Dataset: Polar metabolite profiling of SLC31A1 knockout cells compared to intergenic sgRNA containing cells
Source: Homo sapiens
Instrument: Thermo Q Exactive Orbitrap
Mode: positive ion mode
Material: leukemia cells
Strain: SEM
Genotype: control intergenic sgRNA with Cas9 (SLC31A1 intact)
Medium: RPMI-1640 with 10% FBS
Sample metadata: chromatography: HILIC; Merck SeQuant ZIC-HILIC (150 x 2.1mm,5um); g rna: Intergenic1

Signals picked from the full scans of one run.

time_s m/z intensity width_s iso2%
921 171.113 4.1e6 12 -
936 171.113 4.0e6 8 -
943 171.113 4.1e6 10 -
951 171.113 4.0e6 11 -
991 118.086 5.5e6 150 -
1029 146.165 2.5e6 25 -
1047 171.113 2.6e6 5 -
1059 128.954 3.5e6 11 -
1064 171.113 2.4e6 16 -
1068 146.165 3.1e6 40 -
1074 234.077 3.5e6 139 -
1082 464.882 4.6e6 21 -
1082 128.957 3.0e6 23 -
1082 128.948 3.0e6 14 -
1082 738.810 2.8e6 17 -
1083 274.910 1.1e8 22 2
1083 380.874 4.0e7 20 -
1083 402.882 1.1e7 20 -
1083 508.846 6.2e6 18 -
1083 592.828 5.2e6 18 4
1083 358.892 3.4e6 21 -
1083 548.865 3.3e6 18 -
1083 716.828 2.9e6 17 7
1084 128.953 4.7e8 24 1
1084 234.918 1.1e8 22 1
1084 340.881 6.2e7 20 -
1084 446.846 2.7e7 18 -
1084 552.810 1.3e7 17 3
1084 318.900 1.3e7 22 -
1084 424.864 1.1e7 20 -
1084 208.938 7.7e6 22 -
1084 486.864 6.0e6 20 4
1084 658.773 5.5e6 16 5
1084 314.902 5.5e6 20 -
1084 252.928 5.2e6 23 -
1084 530.829 5.0e6 17 4
1084 822.792 2.5e6 17 -
1084 420.866 2.4e6 18 -
1085 168.946 3.8e7 24 1
1085 486.838 1.6e7 18 4
1085 296.918 6.7e6 22 3
1085 570.846 5.5e6 18 5
1085 614.809 4.5e6 16 -
1085 636.791 4.0e6 16 4
1085 698.791 3.0e6 16 6
1086 592.802 5.2e6 18 12
1086 654.828 4.5e6 18 -
1086 676.809 4.4e6 17 -
1086 128.958 4.2e6 20 -
1086 128.949 3.7e6 20 -
1086 764.736 2.5e6 15 -
1087 632.846 3.6e6 18 -
1090 128.949 2.7e6 7 -
1094 144.927 2.8e6 5 -
1104 250.892 4.3e6 13 8
1104 290.884 3.5e6 12 6
1107 144.927 2.8e7 12 7
1107 118.086 5.1e6 23 -
1107 146.165 3.5e6 32 -
1112 160.901 1.4e7 14 15
1115 176.875 5.2e6 13 22
1115 94.930 3.1e6 16 -
1117 250.051 4.6e6 44 -
1119 144.927 8.4e6 8 -
1135 128.954 6.8e6 5 -
1135 118.086 5.7e6 75 -
1135 146.165 4.1e6 75 -
1184 171.113 2.4e6 12 -
1196 234.077 2.6e6 59 -
